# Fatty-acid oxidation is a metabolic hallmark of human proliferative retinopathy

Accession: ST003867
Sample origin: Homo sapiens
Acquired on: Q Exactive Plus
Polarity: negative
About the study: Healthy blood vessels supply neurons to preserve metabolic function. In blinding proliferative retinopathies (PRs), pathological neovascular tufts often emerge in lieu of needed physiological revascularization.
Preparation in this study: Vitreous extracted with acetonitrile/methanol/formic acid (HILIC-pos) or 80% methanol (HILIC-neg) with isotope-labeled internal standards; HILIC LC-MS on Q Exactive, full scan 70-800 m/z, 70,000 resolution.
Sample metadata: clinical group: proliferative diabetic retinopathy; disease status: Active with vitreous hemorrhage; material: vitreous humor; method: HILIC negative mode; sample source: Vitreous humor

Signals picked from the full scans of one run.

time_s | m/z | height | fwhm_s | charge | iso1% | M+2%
99 | 151.061 | 1.2e7 | 15 | - | - | -
99 | 89.024 | 5.8e6 | 4 | - | - | -
99 | 71.014 | 2.5e6 | 6 | - | - | -
100 | 94.981 | 2.0e6 | 7 | - | - | -
101 | 111.020 | 3.1e6 | 7 | - | - | -
101 | 243.062 | 6.4e6 | 9 | - | - | -
102 | 113.024 | 3.6e6 | 3 | 1 | 6 | -
103 | 94.981 | 2.0e6 | 4 | - | - | -
104 | 71.014 | 3.3e6 | 4 | - | - | -
104 | 111.020 | 1.9e6 | 3 | - | - | -
105 | 94.981 | 1.7e6 | 3 | - | - | -
106 | 89.024 | 1.0e7 | 4 | - | - | -
106 | 71.014 | 3.8e6 | 2 | - | - | -
106 | 101.024 | 3.3e6 | 8 | - | - | -
107 | 89.024 | 1.1e7 | 1 | - | - | -
107 | 71.014 | 4.3e6 | 1 | - | - | -
108 | 113.024 | 8.2e6 | 7 | - | - | -
108 | 89.024 | 1.2e7 | 1 | - | - | -
108 | 101.024 | 5.1e6 | 2 | - | - | -
110 | 89.024 | 1.6e7 | 3 | - | - | -
110 | 101.024 | 6.3e6 | 2 | - | - | -
110 | 113.024 | 1.0e7 | 3 | - | - | -
110 | 181.072 | 2.5e7 | 17 | 1 | 7 | -
110 | 71.014 | 5.8e6 | 3 | - | - | -
111 | 131.035 | 2.7e6 | 5 | - | - | -
111 | 85.029 | 2.0e6 | 3 | - | - | -
111 | 71.014 | 6.6e6 | 1 | - | - | -
112 | 89.024 | 2.1e7 | 1 | - | - | -
113 | 131.035 | 3.1e6 | 2 | - | - | -
113 | 149.046 | 2.1e6 | 5 | - | - | -
114 | 87.009 | 2.0e6 | 3 | - | - | -
115 | 101.024 | 1.2e7 | 5 | - | - | -
115 | 131.035 | 3.9e6 | 2 | - | - | -
115 | 113.024 | 1.8e7 | 2 | - | - | -
115 | 108.996 | 2.3e6 | 6 | - | - | -
116 | 71.014 | 1.1e7 | 5 | - | - | -
116 | 131.035 | 4.5e6 | 1 | - | - | -
116 | 85.029 | 3.4e6 | 3 | - | - | -
118 | 119.035 | 1.8e7 | 8 | - | - | -
118 | 85.029 | 4.0e6 | 2 | - | - | -
119 | 71.014 | 1.3e7 | 3 | - | - | -
119 | 87.009 | 2.5e6 | 5 | 1 | 5 | -
120 | 89.024 | 4.2e7 | 3 | 1 | 3 | -
120 | 119.035 | 1.9e7 | 1 | - | - | -
120 | 101.024 | 1.7e7 | 5 | 1 | 5 | -
120 | 367.106 | 7.0e6 | 16 | - | - | -
120 | 95.014 | 2.0e6 | 3 | - | - | -
121 | 113.024 | 2.4e7 | 7 | - | - | -
121 | 119.035 | 2.0e7 | 2 | - | - | -
121 | 161.046 | 1.6e7 | 15 | 1 | 7 | -
121 | 143.035 | 1.2e7 | 15 | - | - | -
121 | 180.060 | 5.2e6 | 15 | 1 | 20 | 2
121 | 359.120 | 4.6e6 | 15 | - | - | -
121 | 85.029 | 4.2e6 | 3 | - | - | -
121 | 87.009 | 2.9e6 | 6 | - | - | -
121 | 401.076 | 3.9e6 | 10 | 1 | 17 | 4
121 | 383.065 | 3.5e6 | 9 | 1 | 14 | -
121 | 366.109 | 1.7e6 | 15 | - | - | -
121 | 131.035 | 5.5e6 | 5 | - | - | -
122 | 89.024 | 4.2e7 | 3 | - | - | -
122 | 71.014 | 1.3e7 | 4 | 1 | 4 | -
122 | 95.014 | 2.1e6 | 3 | - | - | -
122 | 179.056 | 7.7e7 | 15 | - | - | -
122 | 113.024 | 2.5e7 | 6 | 1 | 0 | -
122 | 101.024 | 1.9e7 | 4 | - | - | -
122 | 215.033 | 1.8e7 | 21 | 1 | 7 | 32
122 | 131.035 | 5.9e6 | 6 | 1 | 6 | -
122 | 85.029 | 4.4e6 | 2 | 1 | 5 | -
122 | 239.077 | 4.0e6 | 14 | 1 | 9 | -
122 | 149.046 | 3.7e6 | 14 | 1 | 7 | -
124 | 89.024 | 3.9e7 | 3 | - | - | -
125 | 71.014 | 1.1e7 | 2 | - | - | -
125 | 95.014 | 1.7e6 | 3 | - | - | -
125 | 158.119 | 2.0e6 | 11 | - | - | -
126 | 89.024 | 2.8e7 | 3 | - | - | -
128 | 108.996 | 3.0e6 | 3 | - | - | -
129 | 113.024 | 9.6e6 | 2 | - | - | -
131 | 108.996 | 3.3e6 | 3 | - | - | -
132 | 243.062 | 1.7e7 | 9 | 1 | 9 | -
134 | 94.981 | 2.8e6 | 6 | - | - | -
134 | 108.996 | 4.7e6 | 6 | - | - | -
136 | 89.024 | 2.7e6 | 1 | - | - | -
137 | 89.024 | 2.4e6 | 1 | - | - | -
138 | 89.024 | 2.4e6 | 1 | - | - | -
139 | 200.989 | 2.2e6 | 45 | - | - | -
140 | 89.024 | 2.3e6 | 1 | - | - | -
141 | 186.974 | 1.0e7 | 43 | 1 | 1 | -
141 | 89.024 | 2.3e6 | 4 | - | - | -
142 | 94.981 | 3.4e6 | 6 | - | - | -
143 | 76.970 | 1.8e6 | 6 | - | - | -
143 | 108.996 | 5.0e6 | 10 | - | - | -
144 | 94.981 | 3.2e6 | 2 | - | - | -
145 | 89.024 | 2.3e6 | 2 | - | - | -
146 | 94.981 | 3.3e6 | 1 | - | - | -
146 | 89.024 | 2.0e6 | 1 | - | - | -
147 | 88.040 | 2.3e6 | 3 | - | - | -
147 | 89.024 | 2.0e6 | 1 | - | - | -
148 | 146.082 | 2.8e6 | 7 | - | - | -
149 | 130.087 | 5.0e7 | 8 | 1 | 0 | -
149 | 179.056 | 2.3e7 | 10 | 1 | 5 | 1
149 | 131.091 | 3.2e6 | 6 | 1 | 4 | -
149 | 89.024 | 2.0e6 | 3 | - | - | -
150 | 88.040 | 3.2e6 | 2 | - | - | -
151 | 108.996 | 4.4e6 | 19 | - | - | -
151 | 88.040 | 4.0e6 | 1 | - | - | -
151 | 239.077 | 6.4e6 | 11 | 1 | 9 | -
151 | 94.981 | 3.4e6 | 2 | - | - | -
152 | 130.062 | 1.8e6 | 9 | 1 | 7 | -
152 | 94.981 | 3.3e6 | 3 | - | - | -
152 | 89.024 | 2.0e6 | 3 | - | - | -
152 | 131.091 | 2.0e6 | 3 | - | - | -
153 | 88.040 | 4.4e6 | 4 | - | - | -
155 | 88.040 | 3.7e6 | 1 | - | - | -
156 | 285.047 | 1.8e6 | 42 | - | - | -
157 | 154.947 | 3.9e6 | 40 | - | - | -
157 | 116.072 | 3.7e6 | 2 | - | - | -
158 | 89.024 | 2.0e6 | 2 | - | - | -
159 | 172.958 | 1.5e7 | 38 | - | - | -
159 | 89.024 | 1.9e6 | 1 | - | - | -
159 | 130.087 | 1.7e6 | 3 | - | - | -
164 | 197.068 | 4.0e6 | 6 | - | - | -
164 | 116.072 | 4.4e7 | 6 | 1 | 5 | -
165 | 198.075 | 2.0e6 | 7 | 1 | 8 | -
167 | 248.973 | 1.1e7 | 181 | - | - | -
167 | 89.024 | 2.0e6 | 1 | - | - | -
167 | 94.981 | 2.6e6 | 1 | - | - | -
168 | 94.981 | 2.2e6 | 1 | - | - | -
168 | 108.996 | 2.7e6 | 8 | - | - | -
168 | 89.024 | 1.8e6 | 1 | - | - | -
169 | 89.024 | 1.8e6 | 2 | - | - | -
170 | 176.047 | 2.7e6 | 55 | - | - | -
170 | 176.043 | 2.0e6 | 55 | - | - | -
171 | 175.043 | 4.1e7 | 51 | - | - | -
173 | 114.056 | 5.8e6 | 7 | 1 | 6 | -
177 | 99.006 | 1.9e6 | 1 | - | - | -
178 | 99.006 | 2.0e6 | 2 | - | - | -
180 | 193.054 | 7.4e6 | 100 | - | - | -
180 | 148.044 | 4.9e6 | 5 | - | - | -
180 | 113.022 | 2.9e6 | 2 | - | - | -
180 | 285.101 | 2.5e6 | 75 | - | - | -
180 | 230.047 | 2.5e6 | 5 | - | - | -
182 | 113.022 | 2.7e6 | 3 | - | - | -
182 | 141.017 | 2.6e8 | 7 | - | - | -
182 | 207.070 | 1.5e7 | 102 | - | - | -
184 | 99.006 | 2.3e6 | 15 | - | - | -
184 | 88.040 | 1.9e6 | 1 | - | - | -
185 | 127.001 | 5.2e6 | 11 | - | - | -
185 | 88.040 | 3.6e6 | 1 | - | - | -
185 | 175.043 | 2.6e7 | 50 | - | - | -
185 | 164.072 | 1.2e7 | 5 | 1 | 10 | -
185 | 246.075 | 4.7e6 | 5 | 1 | 13 | -
186 | 88.040 | 4.0e6 | 1 | - | - | -
186 | 141.012 | 2.4e6 | 7 | - | - | -
187 | 88.040 | 5.6e6 | 2 | 1 | 4 | -
187 | 170.044 | 5.0e6 | 6 | - | - | -
188 | 283.264 | 2.6e6 | 6 | 1 | 22 | -
188 | 113.022 | 2.0e6 | 1 | - | - | -
188 | 187.007 | 2.5e7 | 4 | 1 | 9 | 1
188 | 127.001 | 5.2e6 | 3 | - | - | -
189 | 88.040 | 4.8e6 | 3 | - | - | -
190 | 307.098 | 4.1e6 | 4 | 1 | 22 | -
191 | 141.011 | 2.7e6 | 5 | - | - | -
192 | 172.991 | 9.7e6 | 4 | 1 | 8 | 5
192 | 255.233 | 3.3e6 | 6 | - | - | -
193 | 141.012 | 2.5e6 | 4 | - | - | -
195 | 141.017 | 3.8e8 | 13 | - | - | -
199 | 129.056 | 7.6e6 | 5 | 1 | 7 | -
199 | 161.987 | 4.0e6 | 4 | 1 | 4 | -
199 | 141.012 | 3.1e6 | 6 | - | - | -
200 | 211.059 | 2.8e6 | 5 | 1 | 16 | -
200 | 223.020 | 3.4e7 | 50 | - | - | -
200 | 141.011 | 3.2e6 | 6 | - | - | -
201 | 551.032 | 6.4e6 | 23 | - | - | -
201 | 306.027 | 3.3e6 | 45 | - | - | -
201 | 633.038 | 2.9e6 | 20 | - | - | -
201 | 427.019 | 2.7e6 | 26 | 1 | 14 | -
202 | 115.040 | 2.7e6 | 6 | 1 | 8 | -
202 | 99.006 | 2.2e6 | 5 | - | - | -
202 | 388.030 | 2.6e6 | 24 | - | - | -
202 | 263.012 | 2.4e6 | 55 | - | - | -
203 | 143.021 | 3.6e6 | 52 | - | - | -
203 | 129.056 | 4.1e6 | 3 | - | - | -
203 | 141.017 | 4.1e8 | 29 | 1 | 5 | -
203 | 305.023 | 3.7e7 | 47 | - | - | -
203 | 387.026 | 2.4e7 | 42 | - | - | -
203 | 469.030 | 1.1e7 | 23 | - | - | -
203 | 127.001 | 6.4e6 | 45 | - | - | -
203 | 345.016 | 3.8e6 | 52 | - | - | -
203 | 224.023 | 2.4e6 | 50 | - | - | -
205 | 145.062 | 1.9e6 | 1 | - | - | -
207 | 141.012 | 2.7e6 | 3 | - | - | -
207 | 99.006 | 2.1e6 | 7 | - | - | -
208 | 127.051 | 2.0e6 | 2 | - | - | -
209 | 118.051 | 2.7e6 | 2 | - | - | -
210 | 127.051 | 3.8e6 | 2 | - | - | -
210 | 473.074 | 2.6e6 | 7 | 1 | 17 | -
212 | 145.062 | 6.0e7 | 6 | 1 | 6 | 1
212 | 227.065 | 2.9e7 | 6 | 1 | 7 | 1
212 | 117.056 | 6.1e6 | 2 | - | - | -
212 | 309.068 | 5.7e6 | 6 | 1 | 12 | 1
212 | 127.051 | 4.0e6 | 3 | 1 | 7 | -
212 | 200.054 | 3.2e6 | 6 | - | - | -
212 | 230.013 | 3.1e6 | 9 | - | - | -
212 | 313.113 | 2.0e6 | 4 | 1 | 15 | -
212 | 118.051 | 4.7e6 | 4 | 1 | 5 | -
212 | 391.071 | 4.2e6 | 6 | - | - | -
212 | 407.281 | 2.0e6 | 37 | - | - | -
213 | 141.011 | 2.9e6 | 4 | - | - | -
213 | 117.056 | 7.4e6 | 2 | - | - | -
214 | 199.059 | 2.5e6 | 9 | 1 | 11 | -
215 | 117.056 | 8.4e6 | 2 | 1 | 6 | -
215 | 113.022 | 2.8e6 | 9 | - | - | -
215 | 99.006 | 2.3e6 | 4 | - | - | -
216 | 124.007 | 7.7e6 | 5 | - | - | -
216 | 180.067 | 3.0e6 | 6 | 1 | 11 | -
216 | 103.040 | 1.0e7 | 2 | - | - | -
217 | 145.062 | 4.5e6 | 2 | - | - | -
217 | 141.012 | 2.8e6 | 7 | - | - | -
218 | 141.023 | 2.9e6 | 55 | - | - | -
218 | 99.006 | 2.4e6 | 3 | - | - | -
220 | 141.024 | 2.4e6 | 2 | - | - | -
220 | 181.010 | 2.2e6 | 58 | - | - | -
220 | 141.011 | 2.7e6 | 7 | 1 | 5 | -
223 | 103.040 | 2.5e7 | 7 | - | - | -
226 | 141.017 | 3.4e8 | 10 | - | - | -
226 | 511.328 | 1.8e6 | 27 | 1 | 30 | -
228 | 141.012 | 2.3e6 | 5 | - | - | -
228 | 103.040 | 2.5e7 | 1 | 1 | 5 | 1
228 | 173.104 | 1.7e6 | 8 | - | - | -
228 | 89.024 | 2.9e6 | 2 | - | - | -
229 | 103.040 | 2.7e7 | 1 | - | - | -
229 | 185.043 | 9.8e6 | 13 | - | - | -
230 | 103.040 | 2.7e7 | 2 | - | - | -
230 | 99.006 | 2.2e6 | 3 | - | - | -
231 | 89.024 | 2.4e7 | 2 | - | - | -
231 | 154.062 | 4.4e6 | 5 | 1 | 7 | -
231 | 141.012 | 2.5e6 | 6 | - | - | -
231 | 141.012 | 1.7e6 | 4 | - | - | -
232 | 104.035 | 3.6e6 | 2 | - | - | -
232 | 217.003 | 2.2e6 | 39 | - | - | -
232 | 186.038 | 3.1e6 | 4 | - | - | -
233 | 104.035 | 4.0e6 | 4 | 1 | 4 | -
233 | 80.917 | 1.8e6 | 6 | - | - | -
233 | 89.024 | 1.2e8 | 3 | 1 | 3 | -
234 | 89.024 | 1.4e8 | 1 | 1 | 4 | -
234 | 118.970 | 2.2e6 | 2 | - | - | -
235 | 171.028 | 4.1e7 | 7 | 1 | 6 | -
235 | 253.031 | 3.0e6 | 6 | 1 | 9 | -
235 | 215.054 | 4.5e6 | 3 | 1 | 7 | -
235 | 335.034 | 2.5e6 | 5 | 1 | 12 | -
235 | 89.024 | 2.4e8 | 1 | - | - | -
235 | 94.925 | 1.7e6 | 1 | - | - | -
235 | 541.338 | 2.9e6 | 3 | 1 | 29 | -
235 | 313.052 | 2.3e6 | 2 | 1 | 11 | -
235 | 315.112 | 2.1e6 | 3 | - | - | -
236 | 201.038 | 1.1e8 | 2 | 1 | 7 | 1
236 | 142.020 | 7.5e6 | 3 | - | - | -
236 | 301.096 | 4.0e6 | 2 | - | - | -
236 | 118.970 | 3.0e6 | 2 | - | - | -
236 | 116.972 | 9.5e6 | 4 | - | - | -
237 | 87.009 | 1.9e6 | 3 | - | - | -
237 | 160.062 | 4.3e6 | 2 | 1 | 7 | -
237 | 151.007 | 3.9e6 | 1 | - | - | -
238 | 89.024 | 5.6e8 | 1 | 1 | 0 | 1
238 | 92.928 | 2.5e7 | 2 | - | - | -
238 | 146.983 | 2.2e7 | 4 | 1 | 3 | 34
238 | 90.028 | 1.8e7 | 4 | - | - | -
238 | 144.030 | 2.8e6 | 1 | - | - | -
238 | 187.042 | 1.8e7 | 3 | 1 | 6 | 43
238 | 218.103 | 1.7e7 | 2 | 1 | 10 | -
238 | 178.051 | 4.9e6 | 2 | 1 | 11 | -
238 | 186.046 | 4.5e6 | 3 | 1 | 10 | 25
238 | 212.002 | 2.1e6 | 4 | 1 | 13 | -
238 | 87.009 | 2.0e6 | 2 | - | - | -
238 | 89.024 | 4.8e8 | 2 | 1 | 0 | -
238 | 96.922 | 3.8e6 | 2 | - | - | -
239 | 92.928 | 4.2e7 | 1 | - | - | -
239 | 144.030 | 2.7e6 | 1 | - | - | -
239 | 96.922 | 5.4e6 | 1 | - | - | -
239 | 268.801 | 2.9e6 | 13 | - | - | -
239 | 118.970 | 2.7e6 | 3 | - | - | -
239 | 270.798 | 2.0e6 | 13 | - | - | -
239 | 266.804 | 2.0e6 | 12 | - | - | -
240 | 293.034 | 4.5e7 | 2 | 1 | 8 | 3
240 | 150.887 | 4.4e6 | 12 | - | - | -
240 | 210.842 | 2.1e6 | 12 | - | - | -
240 | 221.012 | 1.1e8 | 3 | 1 | 5 | 4
240 | 298.990 | 3.0e7 | 3 | 1 | 9 | 8
240 | 128.035 | 2.2e7 | 5 | 1 | 6 | -
240 | 152.884 | 4.5e6 | 12 | - | - | -
240 | 126.020 | 4.5e6 | 5 | 1 | 6 | -
240 | 144.030 | 3.9e6 | 2 | 1 | 6 | -
240 | 222.012 | 3.8e6 | 3 | - | - | -
240 | 313.005 | 2.5e6 | 3 | 1 | 12 | -
240 | 142.021 | 1.8e6 | 2 | - | - | -
241 | 263.023 | 3.3e6 | 3 | 1 | 8 | 4
241 | 226.969 | 5.3e6 | 4 | 1 | 2 | 8
241 | 304.946 | 4.3e6 | 4 | - | - | -
242 | 148.991 | 4.1e6 | 3 | 1 | 4 | 4
242 | 92.928 | 6.2e7 | 1 | - | - | -
242 | 144.030 | 2.4e6 | 2 | - | - | -
242 | 364.913 | 1.8e6 | 4 | 1 | 22 | 16
242 | 94.925 | 4.2e7 | 4 | - | - | -
243 | 92.928 | 6.1e7 | 1 | - | - | -
243 | 94.925 | 4.2e7 | 3 | - | - | -
243 | 96.922 | 7.5e6 | 5 | - | - | -
244 | 92.928 | 5.9e7 | 2 | - | - | -
244 | 89.024 | 3.5e7 | 2 | - | - | -
245 | 232.925 | 2.8e6 | 8 | - | - | -
245 | 172.958 | 5.1e6 | 7 | - | - | -
245 | 94.925 | 3.8e7 | 3 | - | - | -
245 | 89.024 | 3.4e7 | 1 | - | - | -
245 | 96.922 | 6.4e6 | 3 | - | - | -
245 | 217.083 | 1.7e6 | 7 | 1 | 10 | -
246 | 89.024 | 3.2e7 | 2 | - | - | -
247 | 146.046 | 5.8e6 | 6 | 1 | 6 | -
247 | 215.033 | 2.0e6 | 14 | 1 | 9 | 38
248 | 261.057 | 2.6e6 | 16 | 1 | 8 | 2
248 | 247.041 | 2.0e7 | 13 | - | - | -
248 | 208.935 | 2.3e7 | 8 | - | - | -
248 | 210.932 | 9.0e6 | 8 | - | - | -
248 | 209.934 | 2.1e6 | 8 | 1 | 10 | 39
248 | 286.912 | 2.3e6 | 7 | - | - | -
249 | 119.035 | 8.7e6 | 5 | - | - | -
249 | 216.099 | 3.5e6 | 4 | 1 | 9 | -
250 | 249.038 | 7.4e6 | 13 | 1 | 6 | 4
250 | 179.056 | 1.7e6 | 2 | 1 | 7 | -
250 | 173.057 | 1.7e6 | 2 | 1 | 7 | -
250 | 116.973 | 1.2e7 | 7 | - | - | -
250 | 129.019 | 6.1e6 | 3 | - | - | -
250 | 118.970 | 4.2e6 | 3 | 1 | 4 | -
250 | 191.020 | 3.6e6 | 3 | 1 | 8 | -
250 | 134.895 | 2.0e6 | 1 | - | - | -
251 | 286.912 | 2.8e6 | 1 | - | - | -
251 | 232.925 | 2.8e6 | 1 | - | - | -
251 | 172.958 | 6.6e6 | 1 | - | - | -
251 | 246.008 | 1.9e6 | 3 | 1 | 9 | -
251 | 186.974 | 3.5e6 | 1 | - | - | -
252 | 118.970 | 3.0e6 | 2 | - | - | -
252 | 129.019 | 2.6e6 | 3 | - | - | -
252 | 92.928 | 2.3e6 | 2 | - | - | -
253 | 99.006 | 1.9e6 | 2 | - | - | -
254 | 141.017 | 2.0e8 | 31 | 1 | 4 | 1
254 | 175.043 | 2.9e7 | 4 | - | - | -
254 | 223.020 | 1.0e7 | 22 | - | - | -
254 | 305.023 | 8.3e6 | 16 | - | - | -
254 | 387.027 | 3.4e6 | 15 | 1 | 13 | -
254 | 116.973 | 2.9e6 | 2 | - | - | -
254 | 99.006 | 2.3e6 | 2 | - | - | -
255 | 127.001 | 4.5e6 | 30 | - | - | -
255 | 113.022 | 2.1e6 | 2 | - | - | -
255 | 99.006 | 2.2e6 | 2 | - | - | -
256 | 407.281 | 2.9e6 | 31 | - | - | -
257 | 99.006 | 2.1e6 | 2 | - | - | -
259 | 99.006 | 2.0e6 | 2 | - | - | -
260 | 135.030 | 1.7e7 | 8 | - | - | -
260 | 105.019 | 2.3e6 | 3 | 1 | 3 | -
262 | 511.328 | 3.3e6 | 31 | - | - | -
265 | 179.056 | 2.3e6 | 8 | 1 | 8 | -
266 | 135.030 | 2.5e7 | 4 | 1 | 5 | 1
267 | 99.006 | 2.0e6 | 1 | - | - | -
268 | 89.024 | 5.5e6 | 3 | - | - | -
269 | 433.297 | 2.6e6 | 31 | 1 | 25 | 2
271 | 145.098 | 5.8e6 | 9 | 1 | 7 | -
272 | 165.040 | 6.5e6 | 7 | 1 | 6 | -
273 | 89.024 | 5.9e6 | 3 | - | - | -
274 | 94.981 | 1.9e6 | 2 | - | - | -
274 | 207.069 | 1.9e7 | 33 | 1 | 7 | -
274 | 195.051 | 4.9e6 | 10 | 1 | 8 | -
274 | 99.006 | 1.8e6 | 3 | - | - | -
275 | 89.024 | 5.3e6 | 1 | - | - | -
275 | 94.981 | 2.0e6 | 2 | - | - | -
275 | 326.088 | 4.5e6 | 5 | 1 | 16 | 2
276 | 89.024 | 5.3e6 | 3 | - | - | -
278 | 142.021 | 5.1e6 | 2 | - | - | -
278 | 271.085 | 2.0e6 | 32 | - | - | -
279 | 145.098 | 1.8e6 | 2 | - | - | -
280 | 94.981 | 2.2e6 | 6 | - | - | -
280 | 99.006 | 1.8e6 | 4 | - | - | -
281 | 89.024 | 4.7e6 | 3 | - | - | -
283 | 217.003 | 5.4e6 | 427 | - | - | -
283 | 176.047 | 3.2e6 | 31 | - | - | -
283 | 176.043 | 2.4e6 | 32 | - | - | -
283 | 285.101 | 3.2e6 | 32 | - | - | -
283 | 193.054 | 1.0e7 | 32 | - | - | -
283 | 175.043 | 4.8e7 | 29 | - | - | -
283 | 145.014 | 3.3e6 | 4 | 1 | 6 | -
284 | 186.974 | 7.2e6 | 12 | 1 | 1 | 1
284 | 89.024 | 5.0e6 | 2 | - | - | -
284 | 154.947 | 2.7e6 | 9 | - | - | -
284 | 127.001 | 2.0e6 | 4 | - | - | -
285 | 96.976 | 3.5e6 | 1 | - | - | -
285 | 94.981 | 3.4e6 | 4 | - | - | -
285 | 99.006 | 2.9e6 | 6 | - | - | -
286 | 99.006 | 2.8e6 | 6 | - | - | -
286 | 96.976 | 5.4e6 | 3 | - | - | -
286 | 98.972 | 3.7e6 | 2 | - | - | -
286 | 87.009 | 2.7e6 | 3 | - | - | -
287 | 94.981 | 3.2e6 | 1 | - | - | -
287 | 173.009 | 3.0e6 | 3 | 1 | 10 | -
